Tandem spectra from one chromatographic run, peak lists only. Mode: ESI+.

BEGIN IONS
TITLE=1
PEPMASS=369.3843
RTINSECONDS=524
369.385 100
324.326 84
325.330 16
326.327 3
268.262 3
322.315 2
215.059 2
189.133 2
251.270 2
229.871 1
117.095 1
352.316 1
269.273 1
325.270 1
END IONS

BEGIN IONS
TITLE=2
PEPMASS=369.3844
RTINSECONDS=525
324.327 100
369.384 96
325.332 21
268.263 3
326.332 3
269.270 2
367.367 2
326.297 2
123.127 2
138.979 1
216.123 1
149.131 1
228.036 1
323.797 1
END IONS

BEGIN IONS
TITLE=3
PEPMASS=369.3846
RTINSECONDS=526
369.385 100
324.326 61
325.330 19
86.097 3
367.377 3
268.265 2
154.977 2
326.330 2
325.289 2
322.169 2
173.131 2
231.067 2
338.344 2
198.859 1
END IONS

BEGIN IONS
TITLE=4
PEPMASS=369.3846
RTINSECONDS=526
369.383 100
324.327 74
325.331 25
268.270 8
367.360 5
326.332 3
258.953 2
82.939 2
132.982 2
269.257 2
249.218 2
256.974 2
327.198 2
201.087 2
END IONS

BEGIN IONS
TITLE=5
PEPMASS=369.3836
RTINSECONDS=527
369.384 100
324.326 40
325.328 10
268.264 3
367.375 3
276.910 1
308.909 1
178.014 1
311.140 1
124.117 1
236.931 1
222.002 1
235.034 1
239.128 1
END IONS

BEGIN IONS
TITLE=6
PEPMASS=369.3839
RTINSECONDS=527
369.383 100
324.326 54
325.329 10
268.261 3
367.375 2
367.258 2
335.288 2
246.791 2
139.149 2
111.118 1
151.025 1
314.780 1
326.373 1
123.115 1
END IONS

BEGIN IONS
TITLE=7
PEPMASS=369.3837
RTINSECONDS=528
369.387 100
324.330 84
325.333 15
268.265 11
326.336 7
267.255 3
198.038 3
337.662 3
322.310 3
367.379 3
257.225 2
280.297 2
367.068 2
140.999 2
END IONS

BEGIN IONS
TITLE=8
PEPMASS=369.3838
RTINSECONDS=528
369.384 100
324.326 88
325.333 21
268.262 11
322.316 6
326.316 4
253.078 3
204.011 3
324.280 3
323.324 3
86.098 3
323.889 3
211.209 2
87.100 2
END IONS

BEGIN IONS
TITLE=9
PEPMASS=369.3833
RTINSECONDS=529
369.385 100
324.326 57
325.326 15
268.267 5
367.355 4
234.914 3
198.912 3
323.944 2
86.096 2
209.081 2
208.211 2
170.867 2
289.171 2
284.181 2
END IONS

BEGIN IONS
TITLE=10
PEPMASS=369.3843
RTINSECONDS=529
369.385 100
324.325 72
325.330 30
268.265 8
367.360 6
211.098 5
324.086 4
326.330 4
258.806 3
263.844 3
329.073 3
340.216 3
322.312 2
322.348 2
END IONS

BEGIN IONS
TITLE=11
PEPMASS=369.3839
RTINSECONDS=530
369.382 100
324.327 63
325.331 12
367.371 10
268.267 5
209.156 4
309.174 3
322.308 3
80.944 3
338.346 3
155.067 3
350.363 3
85.100 3
316.807 3
END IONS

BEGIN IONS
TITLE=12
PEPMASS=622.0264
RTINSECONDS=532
622.034 100
540.001 17
326.923 11
107.965 10
208.986 10
289.943 10
393.963 9
80.948 7
349.963 7
475.973 7
207.983 7
188.008 6
274.924 6
424.239 6
END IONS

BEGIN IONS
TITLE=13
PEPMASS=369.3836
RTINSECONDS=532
324.326 100
369.384 95
268.272 13
325.331 11
322.306 6
365.000 6
174.911 6
308.150 6
86.096 5
125.132 5
208.914 4
269.930 4
334.960 4
214.929 4
END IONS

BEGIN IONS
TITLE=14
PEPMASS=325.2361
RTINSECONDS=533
325.235 100
223.007 13
285.304 10
265.915 10
271.124 10
80.946 8
323.255 8
268.870 7
289.107 7
307.219 5
END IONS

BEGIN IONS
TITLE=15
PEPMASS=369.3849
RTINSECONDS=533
324.325 100
369.382 90
325.328 10
268.267 7
322.308 6
367.370 6
268.233 5
147.044 4
267.279 4
321.158 4
307.915 4
265.012 4
334.952 4
269.264 3
END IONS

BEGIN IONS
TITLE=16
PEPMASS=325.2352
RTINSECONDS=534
325.236 100
323.265 9
283.776 5
175.132 5
251.077 5
281.855 5
200.796 4
98.983 4
284.290 4
309.210 4
262.244 4
295.934 4
286.294 3
160.007 3
END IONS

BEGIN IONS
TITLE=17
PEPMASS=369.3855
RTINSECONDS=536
369.384 100
324.325 77
325.339 15
268.267 11
367.371 6
269.267 5
236.876 4
331.182 4
228.912 3
292.891 3
239.982 3
364.313 3
133.981 3
367.747 2
END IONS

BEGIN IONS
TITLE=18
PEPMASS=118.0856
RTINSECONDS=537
118.084 100
94.941 21
101.938 12
END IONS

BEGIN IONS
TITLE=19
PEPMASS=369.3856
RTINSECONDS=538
369.384 100
324.325 68
367.369 16
322.313 15
367.340 6
248.963 6
86.096 6
338.349 6
355.217 5
227.886 5
314.951 5
325.327 5
268.262 5
340.979 5
END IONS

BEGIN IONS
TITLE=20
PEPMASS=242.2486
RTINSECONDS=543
242.247 100
202.159 9
223.142 8
153.026 6
235.928 6
80.947 6
157.019 5
222.816 5
177.135 5
222.094 5
228.179 4
170.958 4
218.021 3
END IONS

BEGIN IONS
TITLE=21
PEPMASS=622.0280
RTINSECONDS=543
622.033 100
303.870 37
312.895 14
416.938 12
80.944 10
278.018 9
203.149 9
477.982 9
516.783 9
191.025 8
558.013 8
250.912 8
561.837 8
277.174 7
END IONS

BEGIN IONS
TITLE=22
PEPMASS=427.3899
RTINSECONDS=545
324.326 100
427.391 40
325.331 15
322.308 3
323.312 3
326.336 2
364.899 1
END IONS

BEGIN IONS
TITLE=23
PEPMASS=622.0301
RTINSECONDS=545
622.031 100
130.057 10
305.252 9
123.054 8
329.953 8
341.826 7
490.989 7
253.100 7
289.959 7
564.819 7
243.939 6
286.033 6
311.944 6
275.125 6
END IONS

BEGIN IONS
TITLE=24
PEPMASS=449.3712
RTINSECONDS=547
449.371 100
391.363 27
126.052 13
346.310 12
446.859 10
324.329 8
392.373 4
392.338 3
446.374 3
405.066 2
305.211 2
325.180 2
325.327 2
361.293 1
END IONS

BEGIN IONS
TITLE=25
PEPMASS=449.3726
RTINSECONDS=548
449.371 100
391.363 20
324.330 13
126.051 12
346.305 9
446.861 7
392.367 7
347.310 6
447.362 6
325.325 2
447.223 2
446.364 1
324.289 1
393.343 1
END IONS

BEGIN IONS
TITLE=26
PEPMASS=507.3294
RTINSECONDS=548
449.370 100
391.364 33
446.365 25
437.336 20
450.376 19
507.327 18
346.313 17
324.326 13
466.346 12
465.315 11
465.355 11
347.309 10
439.356 8
466.303 8
END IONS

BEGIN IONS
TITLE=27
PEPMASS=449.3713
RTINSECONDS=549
449.371 100
391.366 16
324.329 10
346.310 9
446.867 7
447.364 6
126.052 6
392.367 4
325.331 3
447.863 2
446.368 2
347.301 1
324.239 1
293.141 1
END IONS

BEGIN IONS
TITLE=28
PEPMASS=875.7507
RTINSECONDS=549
449.370 100
875.755 68
450.376 49
346.310 38
391.365 34
324.328 17
659.554 12
126.056 10
347.310 9
446.860 8
392.364 6
873.251 6
660.057 6
451.374 6
END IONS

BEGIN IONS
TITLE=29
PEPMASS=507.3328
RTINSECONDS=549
449.373 100
450.376 27
346.311 19
391.364 14
324.335 13
507.326 10
465.342 7
115.083 6
304.744 6
325.353 6
505.721 6
330.795 5
325.248 5
240.233 4
END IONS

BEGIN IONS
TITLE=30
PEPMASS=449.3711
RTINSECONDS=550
449.372 100
391.365 20
346.307 14
324.327 9
446.864 6
392.376 5
126.056 5
325.322 3
347.309 2
447.355 1
398.819 1
321.321 1
395.834 1
446.367 1
END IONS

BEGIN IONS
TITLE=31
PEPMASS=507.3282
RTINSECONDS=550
449.368 100
450.381 41
507.325 31
449.409 18
126.051 9
392.371 8
325.329 8
324.327 7
447.427 7
499.001 7
211.105 6
346.318 6
127.042 5
175.890 5
END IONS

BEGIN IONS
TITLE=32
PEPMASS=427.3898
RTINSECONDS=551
324.327 100
427.389 26
325.329 19
326.333 2
END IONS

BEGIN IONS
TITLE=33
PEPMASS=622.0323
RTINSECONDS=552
449.376 100
619.426 34
289.942 27
324.326 24
290.926 24
327.978 24
420.803 24
331.955 23
468.260 22
619.243 22
265.939 19
346.309 19
233.007 19
465.394 18
END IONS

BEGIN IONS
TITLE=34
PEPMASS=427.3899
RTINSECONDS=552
324.327 100
427.389 24
325.330 18
326.333 3
END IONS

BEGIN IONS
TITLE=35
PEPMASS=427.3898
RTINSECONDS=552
324.326 100
427.390 26
325.329 19
326.332 2
END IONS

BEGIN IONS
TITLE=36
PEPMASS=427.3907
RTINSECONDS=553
324.327 100
427.391 36
325.330 20
326.334 2
END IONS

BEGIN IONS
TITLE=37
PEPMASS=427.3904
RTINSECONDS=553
324.327 100
427.389 32
325.330 20
326.333 3
END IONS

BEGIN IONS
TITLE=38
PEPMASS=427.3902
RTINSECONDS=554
324.327 100
427.390 25
325.329 18
326.335 2
END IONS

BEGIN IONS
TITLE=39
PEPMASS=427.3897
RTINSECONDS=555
324.326 100
427.391 28
325.330 17
326.331 2
322.309 1
END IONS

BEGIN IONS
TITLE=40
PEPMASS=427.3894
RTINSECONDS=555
324.326 100
427.390 43
325.329 18
326.337 4
322.307 1
END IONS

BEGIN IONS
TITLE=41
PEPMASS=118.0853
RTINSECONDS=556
118.087 100
117.959 18
END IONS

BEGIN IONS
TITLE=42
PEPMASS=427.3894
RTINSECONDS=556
324.327 100
427.392 24
325.330 17
326.332 4
97.101 1
END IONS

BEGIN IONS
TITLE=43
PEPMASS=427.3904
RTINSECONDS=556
324.326 100
427.389 28
325.329 16
322.313 2
326.330 2
END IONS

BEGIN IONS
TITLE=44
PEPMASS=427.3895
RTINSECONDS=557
324.327 100
427.390 37
325.331 18
326.330 2
322.298 1
END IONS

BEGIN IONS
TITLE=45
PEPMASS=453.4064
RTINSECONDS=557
350.343 100
453.404 59
351.343 22
352.348 4
450.354 4
175.003 3
82.945 3
352.396 3
177.162 3
357.940 3
440.491 3
415.318 2
433.016 2
116.921 2
END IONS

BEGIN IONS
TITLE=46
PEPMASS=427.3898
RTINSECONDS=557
324.327 100
427.391 28
325.328 20
326.331 2
322.316 2
322.352 1
323.314 1
369.045 1
END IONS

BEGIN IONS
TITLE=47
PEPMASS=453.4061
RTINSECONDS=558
350.341 100
453.407 38
351.345 29
177.110 3
104.076 3
352.348 2
429.230 2
351.297 2
135.117 2
349.227 2
336.016 2
411.159 2
433.260 2
243.055 1
END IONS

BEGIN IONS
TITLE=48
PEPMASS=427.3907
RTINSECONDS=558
324.327 100
427.389 23
325.331 19
322.320 3
326.335 2
END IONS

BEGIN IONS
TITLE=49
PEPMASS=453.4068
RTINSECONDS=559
350.341 100
453.407 59
351.347 26
352.350 3
432.991 2
351.303 2
210.024 2
421.367 2
135.111 2
327.960 2
194.985 2
274.971 2
286.794 2
225.983 2
END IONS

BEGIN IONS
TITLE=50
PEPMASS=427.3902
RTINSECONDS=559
324.327 100
427.389 26
325.331 26
326.338 3
322.309 3
324.252 2
425.381 1
207.010 1
END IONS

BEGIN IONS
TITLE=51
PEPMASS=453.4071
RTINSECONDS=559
350.342 100
453.403 42
351.347 21
352.341 6
350.672 3
423.023 3
214.950 3
195.085 2
80.950 2
356.223 2
324.764 2
339.003 2
426.809 2
340.186 2
END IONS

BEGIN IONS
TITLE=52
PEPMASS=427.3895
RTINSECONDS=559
324.326 100
427.388 32
325.329 16
326.336 4
325.288 3
202.078 2
363.960 2
299.931 1
322.309 1
323.245 1
314.375 1
END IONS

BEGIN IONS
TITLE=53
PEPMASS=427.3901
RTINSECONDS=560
324.328 100
427.393 35
325.328 16
322.312 4
326.337 4
85.101 1
232.997 1
353.433 1
END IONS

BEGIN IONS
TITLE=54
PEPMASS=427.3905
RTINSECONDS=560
324.326 100
427.392 29
325.329 17
324.856 4
322.319 4
326.337 4
243.064 2
318.830 2
308.921 2
324.206 2
320.767 2
218.077 1
199.149 1
239.130 1
END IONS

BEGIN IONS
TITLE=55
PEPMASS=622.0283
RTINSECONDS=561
622.029 100
506.765 13
540.018 10
246.923 9
528.331 8
561.866 8
534.804 8
574.588 7
302.981 7
324.335 7
332.919 7
167.942 7
226.937 6
249.986 6
END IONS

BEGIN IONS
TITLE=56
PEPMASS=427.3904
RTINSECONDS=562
324.326 100
427.387 41
325.328 27
326.329 5
425.370 4
322.310 2
362.787 2
240.951 2
351.969 2
82.939 2
266.138 2
322.855 2
404.816 2
342.848 2
END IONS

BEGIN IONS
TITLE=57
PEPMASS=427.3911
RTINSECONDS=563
324.325 100
325.327 27
427.394 20
322.315 10
326.333 3
85.103 3
257.081 3
323.340 2
330.001 2
247.071 2
355.761 2
383.771 2
323.309 2
324.000 2
END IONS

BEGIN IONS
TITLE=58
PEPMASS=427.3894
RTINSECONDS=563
324.328 100
427.389 21
325.329 18
322.329 3
301.067 3
167.974 2
168.056 2
274.205 2
324.915 2
80.949 2
85.102 2
125.033 2
299.307 2
324.288 2
END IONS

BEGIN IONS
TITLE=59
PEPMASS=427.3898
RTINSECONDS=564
324.326 100
325.330 24
427.389 21
322.309 6
326.340 5
175.060 3
368.394 3
253.065 3
354.136 2
385.231 2
104.070 2
270.809 2
287.847 2
277.939 2
END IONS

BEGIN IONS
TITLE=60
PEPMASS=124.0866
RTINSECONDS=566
124.087 100
124.037 33
123.092 7
123.054 5
END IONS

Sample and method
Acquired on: maXis
Sample: method: maXis; run type: standard
Data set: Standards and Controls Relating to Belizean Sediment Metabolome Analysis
